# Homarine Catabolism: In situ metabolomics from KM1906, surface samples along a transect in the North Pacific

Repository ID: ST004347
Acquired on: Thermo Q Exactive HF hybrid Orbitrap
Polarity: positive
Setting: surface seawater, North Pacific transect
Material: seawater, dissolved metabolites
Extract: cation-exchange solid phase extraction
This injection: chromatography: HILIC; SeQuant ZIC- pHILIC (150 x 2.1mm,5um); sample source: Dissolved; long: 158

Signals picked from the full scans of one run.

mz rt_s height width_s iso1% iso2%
198.950 1161 1.7e4 127 - -
136.950 1162 6.1e4 93 - -
227.252 1162 1.8e4 12 - -
453.881 1162 1.7e4 43 - -
111.081 1163 1.7e4 22 - -
233.123 1165 1.9e4 23 - -
261.121 1165 1.5e4 96 - -
124.041 1166 2.8e4 25 - -
314.886 1166 1.7e4 32 - -
424.264 1166 1.7e4 27 - -
178.903 1166 1.5e4 18 - -
171.960 1167 1.7e4 78 - -
151.097 1167 1.5e4 33 - -
392.961 1167 1.7e4 40 - -
227.255 1167 1.5e4 27 - -
139.112 1168 1.7e4 39 - -
234.116 1168 1.7e4 7 - -
170.154 1169 1.7e4 81 - -
180.940 1170 1.9e4 95 - -
73.077 1170 1.7e4 37 - -
353.906 1170 1.5e4 16 - -
166.050 1170 1.4e4 57 - -
299.943 1171 1.7e4 38 - -
274.994 1171 1.6e4 21 - -
87.067 1171 1.5e4 18 - -
221.017 1171 1.4e4 23 - -
298.910 1172 1.6e4 9 - -
340.268 1173 1.7e4 74 - -
230.140 1174 1.6e4 22 - -
141.051 1175 6.8e4 37 - -
478.866 1175 3.9e4 134 - -
124.043 1175 1.9e4 10 - -
143.011 1175 1.6e4 120 - -
309.041 1175 1.6e4 20 - -
300.928 1177 1.5e4 40 - -
115.076 1178 1.7e4 92 - -
234.116 1179 1.5e4 13 - -
462.147 1180 1.6e4 126 - -
380.859 1180 1.6e4 41 - -
84.058 1180 1.4e4 36 - -
474.894 1181 5.1e4 191 - -
233.968 1182 1.5e4 49 - -
178.903 1182 1.6e4 36 - -
358.919 1183 2.0e4 11 - -
124.041 1184 2.8e4 23 - -
165.068 1184 1.9e4 54 - -
298.902 1185 1.5e4 8 - -
552.871 1186 1.6e4 110 - -
316.188 1186 1.5e4 7 - -
304.248 1187 1.8e4 17 - -
473.898 1187 1.6e4 32 - -
111.081 1191 1.7e4 8 - -
266.915 1191 1.6e4 50 - -
274.959 1193 1.6e4 14 - -
209.154 1194 1.6e4 65 - -
94.046 1195 1.7e4 23 - -
325.897 1196 2.0e4 36 - -
107.061 1197 3.3e4 3 - -
86.097 1197 2.6e4 12 - -
148.112 1197 1.8e4 135 - -
84.081 1197 1.6e4 24 - -
108.045 1197 1.6e4 12 - -
96.056 1198 5.3e4 12 - -
120.056 1198 3.9e4 18 - -
85.052 1198 3.6e4 20 - -
97.051 1198 2.8e4 11 - -
135.067 1198 2.2e4 8 - -
398.913 1198 2.0e4 68 - -
98.061 1198 1.8e4 49 - -
139.075 1198 1.8e4 138 - -
110.060 1198 1.7e4 52 - -
108.056 1198 1.5e4 13 - -
334.090 1199 2.1e4 139 - -
213.077 1199 2.1e4 37 - -
214.906 1199 1.9e4 86 - -
166.050 1199 1.7e4 21 - -
212.936 1200 2.4e4 18 - -
72.045 1200 1.7e4 47 - -
174.113 1200 1.6e4 18 - -
125.082 1200 1.6e4 53 - -
218.984 1200 1.6e4 52 - -
158.118 1201 1.6e4 19 - -
124.041 1202 2.8e4 21 - -
67.042 1202 2.1e4 9 - -
143.107 1202 1.7e4 21 - -
496.872 1202 1.7e4 18 - -
128.082 1203 1.6e4 57 - -
138.066 1206 2.1e4 24 - -
193.002 1207 2.4e4 40 - -
157.122 1207 1.6e4 12 - -
156.102 1207 1.5e4 8 - -
77.039 1208 5.0e4 53 - -
473.898 1209 1.5e4 21 - -
75.094 1210 1.7e4 30 - -
84.045 1210 1.6e4 47 - -
179.011 1210 1.4e4 46 - -
90.092 1211 4.8e4 32 - -
322.867 1211 1.4e4 39 - -
163.033 1212 1.5e4 33 - -
420.332 1212 1.5e4 22 - -
82.014 1213 1.7e4 79 - -
316.188 1213 1.4e4 34 - -
104.107 1214 1.6e4 53 - -
172.116 1214 1.6e4 21 - -
298.902 1215 2.1e4 34 - -
379.901 1215 1.7e4 20 - -
111.040 1215 1.6e4 7 - -
72.045 1215 1.6e4 47 - -
210.197 1218 1.6e4 66 - -
265.177 1218 1.5e4 42 - -
188.948 1219 1.6e4 50 - -
115.076 1220 1.7e4 40 - -
108.081 1220 1.5e4 47 - -
294.973 1222 1.7e4 34 - -
200.968 1223 2.2e4 54 - -
73.065 1223 1.5e4 28 - -
280.984 1225 1.9e4 118 - -
209.154 1225 1.8e4 18 - -
141.051 1225 6.2e4 34 - -
125.096 1225 1.4e4 21 - -
186.953 1226 3.6e4 24 - -
230.140 1226 1.7e4 70 - -
219.983 1227 1.5e4 18 - -
392.960 1227 1.4e4 23 - -
195.121 1227 1.4e4 13 - -
178.123 1228 1.9e4 83 - -
176.962 1228 1.5e4 34 - -
131.163 1228 1.5e4 9 - -
313.984 1229 2.0e4 60 - -
100.025 1230 2.5e4 68 - -
214.984 1231 1.8e4 172 - -
71.050 1232 1.8e4 103 - -
86.097 1232 1.6e4 7 - -
109.076 1232 1.5e4 17 - -
116.107 1233 7.5e4 197 - -
183.102 1233 1.8e4 14 - -
158.118 1233 1.5e4 31 - -
184.889 1233 1.5e4 28 - -
142.086 1233 1.4e4 9 - -
61.049 1234 1.7e4 9 - -
173.081 1234 1.5e4 27 - -
98.061 1235 1.7e4 27 - -
257.968 1235 1.5e4 30 - -
255.116 1235 1.5e4 19 - -
210.930 1236 1.8e4 84 - -
171.960 1236 1.7e4 25 - -
240.142 1236 1.7e4 39 - -
336.326 1237 3.3e4 4 - -
420.332 1237 2.8e4 26 - -
492.324 1237 2.4e4 13 - -
187.945 1237 1.6e4 20 - -
157.086 1237 1.4e4 11 - -
232.114 1238 1.7e4 21 - -
101.080 1238 1.7e4 32 - -
261.121 1238 1.6e4 46 - -
77.039 1238 4.9e4 37 - -
294.973 1238 2.1e4 42 - -
239.932 1239 1.7e4 27 - -
221.017 1239 1.7e4 27 - -
279.903 1240 2.2e4 61 - -
325.897 1240 1.4e4 12 - -
164.971 1241 1.9e4 86 - -
362.929 1241 1.9e4 41 - -
143.048 1241 1.6e4 7 - -
340.866 1241 1.5e4 18 - -
314.886 1243 2.0e4 76 - -
169.086 1243 1.6e4 10 - -
63.064 1243 1.5e4 10 - -
124.041 1244 2.8e4 16 - -
179.064 1245 1.9e4 121 - -
456.883 1245 1.7e4 13 - -
312.041 1245 1.6e4 12 - -
122.060 1245 1.6e4 6 - -
314.147 1245 1.4e4 12 - -
227.255 1246 1.8e4 16 - -
182.027 1246 1.7e4 18 - -
300.977 1246 1.6e4 159 - -
84.045 1246 1.5e4 20 - -
115.051 1247 1.9e4 19 - -
185.117 1248 2.0e4 27 - -
129.091 1248 1.6e4 7 - -
280.163 1249 1.6e4 17 - -
229.199 1249 1.5e4 17 - -
111.081 1249 1.5e4 77 - -
375.888 1250 1.6e4 15 - -
552.872 1251 2.0e4 9 - -
212.165 1251 1.8e4 178 - -
358.877 1251 1.8e4 22 - -
303.904 1251 1.6e4 5 - -
125.082 1251 1.5e4 14 - -
398.913 1251 1.5e4 17 - -
419.894 1251 1.5e4 18 - -
117.066 1251 1.4e4 56 - -
124.041 1252 2.9e4 14 - -
335.978 1252 2.0e4 156 - -
304.248 1252 1.7e4 35 - -
456.883 1252 1.4e4 7 - -
338.870 1253 2.0e4 159 - -
236.898 1253 1.9e4 120 - -
179.011 1253 1.6e4 23 - -
